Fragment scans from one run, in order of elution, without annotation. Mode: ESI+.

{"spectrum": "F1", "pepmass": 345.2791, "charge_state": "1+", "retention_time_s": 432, "peaks": {"67.0549": 235, "69.0705": 344, "79.0547": 142, "81.0704": 583, "93.0704": 556, "95.0860": 659, "105.0700": 258, "107.0858": 445, "109.1015": 1000, "119.0858": 438, "121.1012": 729, "133.1013": 388, "135.1169": 431, "137.0961": 380, "145.1011": 170, "147.1169": 259, "149.1327": 164, "159.1168": 252, "161.1321": 161, "173.1329": 174, "175.1485": 426, "187.1486": 192}}

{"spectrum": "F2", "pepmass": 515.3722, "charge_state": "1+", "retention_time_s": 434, "peaks": {"80.0240": 42, "81.0704": 35, "93.0704": 36, "95.0858": 36, "137.0573": 76, "151.0733": 34, "195.0997": 47, "209.1147": 128, "277.1769": 47, "291.1927": 34, "321.2017": 46, "347.2193": 1000, "348.2219": 107, "415.2816": 287, "416.2846": 44, "429.2974": 98, "483.3445": 394, "484.3478": 87, "497.3614": 79, "515.3675": 151}}

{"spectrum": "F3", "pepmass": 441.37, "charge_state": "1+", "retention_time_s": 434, "peaks": {"69.0705": 690, "81.0704": 968, "83.0861": 246, "93.0702": 581, "95.0859": 1000, "105.0703": 402, "107.0858": 841, "109.1014": 946, "119.0859": 437, "121.1014": 795, "123.1170": 471, "125.0962": 246, "133.1012": 543, "135.1169": 659, "145.1012": 299, "147.1170": 427, "149.1324": 603, "159.1167": 350, "161.1328": 367, "175.1481": 248, "201.1638": 241, "203.1795": 348}}

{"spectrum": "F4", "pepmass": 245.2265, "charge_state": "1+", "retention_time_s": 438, "peaks": {"69.0706": 189, "81.0704": 240, "83.0861": 157, "93.0704": 111, "95.0860": 402, "105.0702": 116, "107.0859": 260, "109.1015": 394, "119.0858": 195, "121.1015": 295, "123.1171": 311, "133.1013": 185, "135.1170": 325, "137.1326": 172, "147.1169": 221, "149.1326": 358, "161.1326": 312, "163.1482": 448, "175.1483": 541, "189.1639": 540, "203.1795": 241, "245.2264": 1000}}

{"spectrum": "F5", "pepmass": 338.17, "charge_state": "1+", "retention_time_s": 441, "peaks": {"131.0003": 184, "143.0001": 140, "153.0207": 150, "155.0002": 119, "157.0158": 244, "165.0208": 123, "167.0365": 168, "169.0160": 199, "170.9951": 269, "171.0314": 195, "174.9900": 603, "176.9857": 158, "181.0517": 113, "183.0316": 168, "185.0109": 408, "187.0064": 122, "189.0056": 1000, "191.0007": 295, "199.0260": 180, "201.0056": 139, "203.0211": 258, "225.0417": 169}}

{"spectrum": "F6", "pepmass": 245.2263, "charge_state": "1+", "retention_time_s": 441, "peaks": {"67.0549": 152, "69.0706": 187, "81.0704": 388, "91.0547": 162, "93.0704": 239, "95.0860": 476, "105.0702": 256, "107.0858": 317, "109.1015": 356, "119.0857": 366, "121.1014": 415, "123.1170": 257, "133.1013": 459, "135.1169": 327, "147.1169": 458, "149.1325": 336, "161.1325": 409, "163.1483": 383, "175.1482": 484, "189.1639": 444, "203.1795": 186, "245.2265": 1000}}

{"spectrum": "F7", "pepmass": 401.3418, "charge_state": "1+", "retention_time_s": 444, "peaks": {"67.0549": 192, "69.0705": 355, "71.0498": 230, "81.0705": 775, "83.0860": 185, "85.0654": 226, "93.0704": 703, "95.0860": 1000, "105.0703": 319, "107.0860": 638, "109.1016": 740, "119.0858": 318, "121.1015": 483, "123.1173": 330, "133.1014": 394, "135.1170": 545, "147.1170": 393, "149.1327": 374, "159.1169": 200, "161.1326": 427, "175.1483": 249, "283.2633": 208}}

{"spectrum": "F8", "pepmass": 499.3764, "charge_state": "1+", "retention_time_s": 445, "peaks": {"64.0091": 61, "64.0126": 229, "151.0730": 31, "193.1202": 96, "194.1278": 99, "261.1820": 96, "262.1883": 34, "329.2441": 30, "347.2547": 156, "399.2870": 1000, "400.2897": 145, "415.2821": 34, "467.3494": 967, "468.3530": 137, "499.3755": 648}}

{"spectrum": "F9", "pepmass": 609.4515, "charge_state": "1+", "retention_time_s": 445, "peaks": {"67.0549": 734, "69.0706": 521, "79.0548": 390, "81.0705": 943, "83.0861": 357, "93.0702": 609, "95.0860": 1000, "107.0858": 536, "109.1015": 584, "119.0858": 528, "121.1014": 533, "133.1013": 412, "145.1013": 485, "147.1169": 361, "157.1013": 375, "159.1168": 467, "171.1165": 465, "183.1167": 435, "197.1327": 388, "531.2388": 600, "559.2355": 368, "609.4521": 405}}

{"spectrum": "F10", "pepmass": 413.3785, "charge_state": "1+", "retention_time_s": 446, "peaks": {"57.0707": 401, "69.0706": 587, "71.0863": 418, "81.0705": 881, "83.0861": 372, "93.0704": 372, "95.0861": 849, "97.1017": 307, "105.0704": 463, "107.0860": 454, "109.1016": 558, "121.1015": 449, "123.1171": 319, "133.1014": 523, "135.1172": 346, "145.1014": 342, "147.1170": 463, "159.1171": 1000, "161.1326": 428, "173.1328": 508, "213.1641": 319, "395.3683": 390}}

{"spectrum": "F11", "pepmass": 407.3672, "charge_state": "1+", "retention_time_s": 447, "peaks": {"69.0705": 250, "81.0703": 474, "95.0859": 692, "107.0858": 386, "109.1014": 1000, "119.0857": 201, "121.1013": 338, "123.1170": 296, "133.1013": 197, "135.1167": 332, "137.1324": 255, "145.1011": 187, "147.1168": 209, "149.1325": 288, "159.1168": 266, "161.1325": 231, "187.1481": 217, "189.1636": 188, "201.1637": 252, "215.1792": 276, "243.2107": 314, "407.3676": 337}}

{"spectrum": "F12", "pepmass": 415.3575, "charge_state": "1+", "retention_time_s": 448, "peaks": {"67.0548": 174, "69.0705": 406, "81.0704": 874, "83.0861": 222, "93.0703": 383, "95.0860": 1000, "105.0705": 233, "107.0858": 721, "109.1015": 658, "119.0859": 263, "121.1013": 827, "123.1171": 448, "133.1014": 311, "135.1169": 340, "137.1326": 226, "145.1013": 163, "147.1168": 220, "149.1326": 303, "159.1169": 220, "161.1326": 286, "163.1485": 185, "173.1323": 202}}

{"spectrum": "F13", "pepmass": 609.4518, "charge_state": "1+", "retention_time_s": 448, "peaks": {"67.0549": 678, "69.0705": 455, "79.0547": 379, "81.0704": 935, "83.0860": 341, "93.0703": 590, "95.0859": 1000, "107.0859": 600, "109.1014": 545, "119.0857": 378, "121.1014": 455, "131.0857": 338, "133.1015": 429, "145.1012": 522, "157.1013": 379, "159.1169": 469, "171.1169": 419, "173.1323": 333, "183.1169": 366, "185.1326": 362, "197.1324": 362, "609.4534": 388}}

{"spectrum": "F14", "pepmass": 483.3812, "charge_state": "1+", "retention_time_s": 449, "peaks": {"67.0547": 27, "69.0703": 75, "81.0702": 130, "83.0859": 29, "89.0603": 109, "93.0701": 81, "95.0857": 155, "97.1015": 30, "105.0703": 27, "107.0856": 74, "109.1015": 114, "119.0856": 57, "121.1012": 86, "123.1165": 23, "133.1009": 75, "135.1165": 76, "147.1168": 62, "149.1324": 30, "157.1008": 23, "159.1167": 31, "161.1326": 34, "483.3806": 1000}}

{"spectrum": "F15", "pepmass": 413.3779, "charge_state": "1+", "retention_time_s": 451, "peaks": {"57.0706": 499, "69.0705": 701, "71.0862": 407, "81.0703": 1000, "83.0860": 485, "93.0702": 441, "95.0859": 958, "105.0701": 385, "107.0859": 630, "109.1014": 936, "119.0858": 400, "121.1013": 687, "133.1013": 648, "135.1168": 491, "145.1011": 541, "147.1167": 670, "149.1323": 457, "159.1167": 975, "161.1323": 618, "173.1326": 432, "187.1479": 444, "213.1635": 376}}

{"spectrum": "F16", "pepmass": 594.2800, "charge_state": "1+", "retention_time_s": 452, "peaks": {"447.2173": 48, "460.2242": 140, "461.2317": 183, "462.2355": 71, "492.2530": 45, "505.2198": 77, "506.2262": 45, "533.2555": 1000, "534.2584": 630, "535.2615": 53, "564.2375": 38, "594.2798": 519}}

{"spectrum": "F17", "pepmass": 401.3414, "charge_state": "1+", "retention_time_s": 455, "peaks": {"57.0706": 44, "64.0101": 32, "69.0705": 74, "71.0861": 38, "81.0704": 47, "83.0860": 47, "95.0860": 45, "109.1016": 37, "136.0518": 59, "137.0597": 1000, "138.0654": 56, "151.0755": 57, "163.0753": 164, "177.0910": 246, "178.0945": 40, "191.1067": 96}}

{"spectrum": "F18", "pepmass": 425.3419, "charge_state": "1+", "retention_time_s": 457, "peaks": {"64.0582": 100, "69.0705": 112, "81.0704": 195, "93.0703": 199, "95.0496": 596, "95.0859": 364, "105.0701": 80, "107.0857": 136, "109.0650": 132, "109.1015": 289, "111.0807": 425, "119.0857": 126, "121.1013": 168, "123.1169": 90, "133.1014": 87, "135.1169": 118, "137.0961": 1000, "147.1168": 109, "149.1326": 79, "159.1167": 78, "161.1324": 82, "179.1425": 78}}

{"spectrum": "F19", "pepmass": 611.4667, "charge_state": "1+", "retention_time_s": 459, "peaks": {"57.0707": 307, "67.0549": 646, "69.0705": 519, "79.0548": 424, "81.0705": 817, "83.0861": 393, "93.0704": 683, "95.0860": 1000, "105.0703": 377, "107.0859": 619, "109.1016": 579, "119.0857": 546, "121.1016": 556, "131.0857": 464, "133.1012": 457, "135.1170": 398, "145.1012": 524, "147.1169": 385, "159.1170": 490, "171.1167": 358, "173.1330": 343, "187.1490": 320}}

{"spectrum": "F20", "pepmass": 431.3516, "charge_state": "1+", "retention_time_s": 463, "peaks": {"57.0706": 490, "69.0704": 330, "71.0860": 331, "81.0703": 604, "93.0704": 328, "95.0859": 739, "105.0700": 234, "107.0858": 598, "109.1013": 462, "119.0853": 208, "121.1012": 375, "123.1167": 193, "133.1012": 335, "135.1169": 224, "147.1162": 238, "149.1327": 228, "151.0753": 1000, "167.0702": 905, "173.1327": 296, "191.1426": 188, "311.2935": 599, "312.2983": 248}}

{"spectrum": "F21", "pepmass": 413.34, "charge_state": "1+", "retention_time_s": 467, "peaks": {"69.0705": 438, "81.0705": 921, "93.0704": 683, "95.0859": 1000, "105.0703": 343, "107.0860": 853, "109.1016": 787, "119.0858": 494, "121.1014": 984, "123.1171": 435, "133.1014": 542, "135.1170": 498, "145.1013": 308, "147.1169": 526, "149.1325": 354, "159.1169": 479, "161.1324": 510, "163.1484": 232, "173.1328": 325, "175.1487": 244, "187.1484": 285, "201.1636": 267}}

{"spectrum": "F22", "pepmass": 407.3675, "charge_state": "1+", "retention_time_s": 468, "peaks": {"69.0705": 496, "81.0704": 633, "95.0859": 974, "107.0858": 539, "109.1014": 1000, "119.0857": 441, "121.1013": 505, "123.1169": 483, "133.1012": 337, "135.1168": 423, "137.1325": 277, "147.1167": 398, "149.1324": 389, "159.1168": 321, "161.1324": 483, "163.1481": 302, "173.1325": 273, "175.1482": 338, "187.1481": 366, "189.1637": 301, "201.1635": 339, "407.3672": 444}}

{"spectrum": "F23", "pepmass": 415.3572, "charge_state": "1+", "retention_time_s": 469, "peaks": {"69.0705": 455, "71.0497": 210, "81.0704": 802, "93.0703": 535, "95.0859": 953, "105.0702": 227, "107.0858": 680, "109.1014": 826, "111.1171": 389, "119.0857": 371, "121.1013": 1000, "123.1169": 442, "133.1012": 430, "135.1169": 577, "147.1168": 379, "149.1326": 531, "151.0752": 268, "159.1169": 277, "161.1326": 389, "163.1482": 240, "173.1322": 274, "175.1478": 291}}

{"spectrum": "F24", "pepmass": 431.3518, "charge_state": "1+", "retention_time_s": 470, "peaks": {"57.0705": 250, "69.0705": 362, "71.0862": 203, "81.0704": 529, "83.0861": 212, "93.0703": 274, "95.0859": 683, "107.0858": 559, "109.1013": 357, "121.1013": 343, "133.1012": 353, "135.1169": 224, "147.1169": 219, "149.1326": 200, "150.0674": 243, "151.0754": 1000, "161.1323": 209, "167.0702": 634, "173.1325": 393, "191.1064": 231, "311.2948": 406, "414.3489": 266}}

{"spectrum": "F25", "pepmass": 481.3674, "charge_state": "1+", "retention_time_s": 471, "peaks": {"57.0706": 61, "69.0706": 51, "71.0862": 40, "81.0705": 110, "89.0602": 91, "93.0704": 56, "95.0860": 117, "105.0705": 50, "107.0859": 81, "109.1016": 78, "119.0857": 60, "121.1016": 81, "123.1171": 34, "133.1015": 65, "135.1172": 57, "145.1015": 59, "147.1171": 47, "149.1330": 38, "159.1175": 38, "161.1327": 39, "463.3559": 33, "481.3655": 1000}}

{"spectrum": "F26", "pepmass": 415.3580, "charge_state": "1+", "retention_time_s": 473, "peaks": {"67.0550": 205, "69.0706": 328, "81.0705": 959, "83.0861": 331, "93.0705": 558, "95.0861": 1000, "97.1017": 269, "105.0703": 269, "107.0861": 421, "109.1017": 679, "119.0859": 350, "121.1016": 843, "123.1172": 456, "133.1014": 323, "135.1172": 385, "147.1171": 249, "149.1328": 177, "150.0679": 338, "151.0756": 977, "161.1326": 191, "175.1485": 367, "191.1072": 278}}

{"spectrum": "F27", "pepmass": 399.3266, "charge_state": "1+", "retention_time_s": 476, "peaks": {"67.0548": 236, "69.0704": 489, "81.0703": 877, "83.0860": 280, "93.0703": 565, "95.0859": 1000, "105.0701": 376, "107.0858": 750, "109.1014": 946, "119.0857": 449, "121.1013": 649, "123.1171": 407, "133.1011": 412, "135.1167": 591, "137.0960": 297, "145.1007": 249, "147.1166": 544, "149.1324": 475, "159.1168": 410, "161.1323": 444, "173.1324": 270, "175.1479": 283}}

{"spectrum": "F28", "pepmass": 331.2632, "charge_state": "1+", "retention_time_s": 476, "peaks": {"55.0549": 191, "63.9124": 280, "67.0547": 271, "69.0705": 556, "81.0703": 778, "93.0702": 589, "95.0859": 918, "105.0702": 380, "107.0858": 808, "109.1013": 1000, "119.0857": 435, "121.1014": 522, "123.1168": 354, "133.1013": 317, "135.1165": 381, "145.1013": 229, "147.1164": 371, "149.1324": 345, "159.1166": 354, "161.1323": 307, "173.1323": 293, "331.2644": 215}}

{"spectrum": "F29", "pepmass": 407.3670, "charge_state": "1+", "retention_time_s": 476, "peaks": {"69.0704": 651, "81.0703": 1000, "83.0859": 281, "93.0702": 240, "95.0858": 904, "107.0858": 478, "109.1013": 790, "119.0856": 264, "121.1013": 465, "123.1170": 409, "133.1009": 303, "135.1168": 378, "145.1010": 243, "147.1166": 343, "149.1324": 298, "159.1166": 369, "161.1323": 338, "173.1326": 271, "175.1481": 224, "187.1480": 290, "201.1635": 236, "407.3666": 312}}

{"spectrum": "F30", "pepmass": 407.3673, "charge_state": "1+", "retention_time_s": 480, "peaks": {"69.0706": 584, "81.0705": 1000, "83.0861": 239, "93.0704": 283, "95.0860": 916, "105.0701": 223, "107.0859": 548, "109.1016": 821, "119.0858": 323, "121.1014": 568, "123.1171": 551, "133.1013": 331, "135.1170": 394, "145.1013": 235, "147.1170": 387, "149.1326": 326, "159.1169": 409, "161.1327": 337, "173.1327": 359, "175.1483": 228, "187.1481": 266, "407.3677": 377}}

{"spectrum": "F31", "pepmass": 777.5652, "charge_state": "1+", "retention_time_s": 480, "peaks": {"81.0705": 44, "89.0602": 35, "93.0703": 38, "95.0859": 53, "107.0860": 38, "109.1016": 41, "121.1015": 34, "151.0750": 47, "194.1280": 47, "263.1627": 37, "331.2247": 51, "533.3967": 97, "685.5170": 74, "699.5324": 109, "716.5281": 45, "717.5427": 1000, "718.5470": 234, "777.5688": 291}}

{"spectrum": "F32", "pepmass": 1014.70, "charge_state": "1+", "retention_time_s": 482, "peaks": {"1013.6969": 963, "1014.6999": 1000}}

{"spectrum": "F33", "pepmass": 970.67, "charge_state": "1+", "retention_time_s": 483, "peaks": {"969.6688": 952, "970.6720": 1000}}

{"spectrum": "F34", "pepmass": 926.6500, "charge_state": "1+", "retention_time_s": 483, "peaks": {"925.6417": 994, "926.6451": 1000}}

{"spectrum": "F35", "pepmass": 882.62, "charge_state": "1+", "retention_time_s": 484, "peaks": {"881.6151": 1000, "882.6183": 913}}

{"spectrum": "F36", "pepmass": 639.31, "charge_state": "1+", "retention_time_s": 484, "peaks": {"422.2421": 39, "460.2164": 80, "473.2313": 76, "474.2357": 208, "475.2408": 60, "486.2379": 117, "487.2401": 61, "500.2162": 55, "504.2476": 83, "505.2546": 33, "514.2326": 36, "515.2382": 39, "516.2464": 57, "532.2458": 75, "550.2890": 72, "551.2925": 34, "559.2700": 90, "560.2731": 1000, "561.2762": 435, "588.2673": 214, "589.2704": 96, "620.2933": 39}}

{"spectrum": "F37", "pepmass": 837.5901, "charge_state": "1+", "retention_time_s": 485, "peaks": {"837.5899": 1000}}

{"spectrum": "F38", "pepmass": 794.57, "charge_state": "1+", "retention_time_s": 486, "peaks": {"793.5637": 1000, "794.5669": 770}}

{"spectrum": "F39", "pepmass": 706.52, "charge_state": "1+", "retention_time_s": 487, "peaks": {"705.5128": 1000, "706.5159": 885}}

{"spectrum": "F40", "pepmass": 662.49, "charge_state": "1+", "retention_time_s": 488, "peaks": {"81.0707": 11, "95.0861": 9, "107.0860": 8, "109.1016": 8, "121.1017": 8, "135.1174": 7, "662.4902": 1000}}

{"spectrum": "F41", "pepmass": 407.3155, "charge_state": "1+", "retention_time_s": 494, "peaks": {"57.0706": 49, "69.0705": 82, "81.0704": 118, "93.0703": 229, "95.0859": 127, "105.0702": 73, "107.0859": 460, "109.1015": 116, "119.0857": 82, "121.0650": 129, "121.1012": 63, "123.1171": 83, "133.1013": 555, "135.1168": 243, "145.1011": 41, "147.1171": 47, "149.1326": 41, "159.1168": 51, "161.0961": 501, "161.1323": 51, "179.1066": 1000, "180.1098": 50}}

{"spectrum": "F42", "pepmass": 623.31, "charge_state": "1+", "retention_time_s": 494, "peaks": {"434.2427": 31, "460.2211": 61, "461.2289": 132, "462.2357": 174, "463.2393": 34, "474.2375": 45, "534.2546": 130, "535.2574": 42, "561.2874": 73, "562.2894": 1000, "563.2921": 325, "594.2764": 101, "595.2787": 34, "623.3128": 150}}

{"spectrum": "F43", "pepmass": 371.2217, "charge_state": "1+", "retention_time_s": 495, "peaks": {"81.0704": 23, "95.0859": 12, "107.0859": 12, "123.1169": 21, "195.0652": 287, "196.0693": 12, "221.0809": 23, "235.0964": 38, "248.1046": 15, "271.0966": 41, "273.1120": 21, "283.1335": 16, "285.1120": 45, "286.1186": 9, "287.1279": 14, "299.1276": 15, "301.1442": 16, "313.1430": 30, "327.1586": 30, "328.1660": 9, "341.1737": 10, "371.2216": 1000}}

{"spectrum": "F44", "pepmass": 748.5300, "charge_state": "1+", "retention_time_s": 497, "peaks": {"463.2511": 46, "464.2579": 7, "748.5258": 1000}}

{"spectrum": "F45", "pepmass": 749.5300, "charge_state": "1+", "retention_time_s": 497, "peaks": {"463.2518": 10, "464.2563": 12, "749.5331": 1000}}

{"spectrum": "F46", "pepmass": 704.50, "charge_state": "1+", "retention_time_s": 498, "peaks": {"81.0704": 8, "89.0602": 7, "419.2254": 38, "420.2286": 13, "704.4994": 1000}}

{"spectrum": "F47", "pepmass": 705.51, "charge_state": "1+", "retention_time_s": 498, "peaks": {"81.0704": 9, "95.0860": 8, "419.2266": 10, "420.2283": 14, "705.5081": 1000}}

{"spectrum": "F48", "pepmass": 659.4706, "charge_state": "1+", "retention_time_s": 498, "peaks": {"81.0705": 18, "93.0704": 10, "95.0860": 15, "107.0861": 14, "109.1016": 8, "121.1016": 8, "375.1994": 30, "376.2021": 8, "659.4703": 1000}}

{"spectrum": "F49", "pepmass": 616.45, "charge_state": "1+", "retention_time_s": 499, "peaks": {"95.0862": 8, "331.1723": 32, "332.1778": 7, "616.4481": 1000}}

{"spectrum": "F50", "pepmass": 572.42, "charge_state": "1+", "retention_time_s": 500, "peaks": {"287.1463": 39, "572.4218": 1000}}

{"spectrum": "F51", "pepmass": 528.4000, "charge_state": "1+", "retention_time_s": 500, "peaks": {"243.1199": 26, "528.3948": 1000}}

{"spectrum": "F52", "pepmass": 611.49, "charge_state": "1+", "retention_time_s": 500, "peaks": {"81.0704": 33, "89.0601": 139, "95.0858": 33, "133.0860": 38, "311.2942": 1000, "312.2975": 363}}

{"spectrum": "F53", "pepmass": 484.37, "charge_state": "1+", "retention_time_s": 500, "peaks": {"63.8591": 145, "63.8619": 24, "484.3691": 1000}}

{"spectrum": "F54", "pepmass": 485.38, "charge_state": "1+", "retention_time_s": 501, "peaks": {"81.0705": 5, "89.0599": 11, "95.0858": 5, "109.1016": 5, "485.3774": 1000}}

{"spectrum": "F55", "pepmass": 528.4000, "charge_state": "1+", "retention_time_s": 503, "peaks": {"89.0603": 14, "243.1205": 25, "528.3951": 1000}}

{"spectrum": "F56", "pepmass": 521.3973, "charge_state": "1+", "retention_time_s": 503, "peaks": {"80.0237": 49, "81.0705": 31, "89.0602": 57, "95.0861": 43, "107.0860": 33, "121.1014": 30, "148.0863": 47, "215.1408": 48, "233.1512": 55, "301.2143": 44, "311.2943": 1000, "353.2452": 45, "421.3081": 77, "489.3708": 82, "521.3969": 737}}

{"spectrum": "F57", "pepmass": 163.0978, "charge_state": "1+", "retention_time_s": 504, "peaks": {"54.0346": 852, "72.9378": 30, "81.0453": 767, "81.0704": 33, "82.0531": 36, "83.0611": 33, "93.0704": 35, "95.0609": 112, "97.0766": 43, "107.0859": 68, "110.0720": 32, "113.9641": 108, "120.0557": 39, "121.0641": 84, "121.0764": 73, "121.1015": 37, "122.0716": 1000, "123.0801": 64, "136.0871": 393, "140.0820": 61, "146.0716": 47, "163.0980": 962}}

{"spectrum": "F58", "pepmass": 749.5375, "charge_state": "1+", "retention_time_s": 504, "peaks": {"58.0659": 6, "81.0703": 7, "89.0602": 6, "95.0861": 7, "121.1015": 6, "689.4946": 5, "703.5579": 20, "749.5353": 1000}}

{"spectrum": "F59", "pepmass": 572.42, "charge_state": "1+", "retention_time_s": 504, "peaks": {"81.0705": 11, "89.0602": 18, "95.0860": 12, "287.1472": 34, "288.1520": 10, "572.4218": 1000}}

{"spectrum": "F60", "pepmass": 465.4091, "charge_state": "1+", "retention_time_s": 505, "peaks": {"69.0706": 396, "81.0705": 741, "89.0602": 271, "93.0704": 415, "95.0860": 1000, "105.0706": 262, "107.0861": 600, "109.1016": 795, "119.0859": 494, "121.1016": 754, "123.1172": 451, "133.1014": 456, "135.1171": 517, "147.1168": 508, "149.1326": 417, "159.1171": 398, "161.1326": 459, "163.1484": 290, "173.1327": 316, "175.1485": 265, "187.1485": 274, "215.1802": 250}}

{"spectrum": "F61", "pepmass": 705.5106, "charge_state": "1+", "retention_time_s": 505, "peaks": {"81.0703": 16, "89.0602": 6, "93.0703": 6, "95.0861": 12, "107.0858": 5, "109.1016": 6, "119.0857": 5, "705.5098": 1000}}

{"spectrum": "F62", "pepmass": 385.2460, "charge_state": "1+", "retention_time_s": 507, "peaks": {"57.0707": 36, "71.0862": 46, "102.0125": 406, "118.9735": 62, "160.9952": 814, "273.1204": 1000, "274.1230": 54, "385.2460": 304}}

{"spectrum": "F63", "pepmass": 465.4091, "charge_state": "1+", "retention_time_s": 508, "peaks": {"57.0707": 269, "69.0706": 398, "81.0705": 959, "93.0704": 455, "95.0860": 1000, "105.0704": 289, "107.0860": 584, "109.1015": 788, "119.0860": 438, "121.1014": 748, "123.1171": 402, "133.1014": 398, "135.1170": 466, "145.1014": 279, "147.1170": 381, "149.1326": 418, "159.1170": 379, "161.1325": 419, "163.1482": 299, "173.1326": 337, "175.1481": 334, "187.1482": 288}}

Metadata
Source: Euphorbiaceae
Instrument: Q-Exactive Plus
Preparation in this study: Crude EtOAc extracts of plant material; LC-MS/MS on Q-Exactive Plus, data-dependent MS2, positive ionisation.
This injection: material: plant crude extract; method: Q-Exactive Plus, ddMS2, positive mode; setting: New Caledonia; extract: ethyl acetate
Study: New Caledonian Euphorbiaceae part2
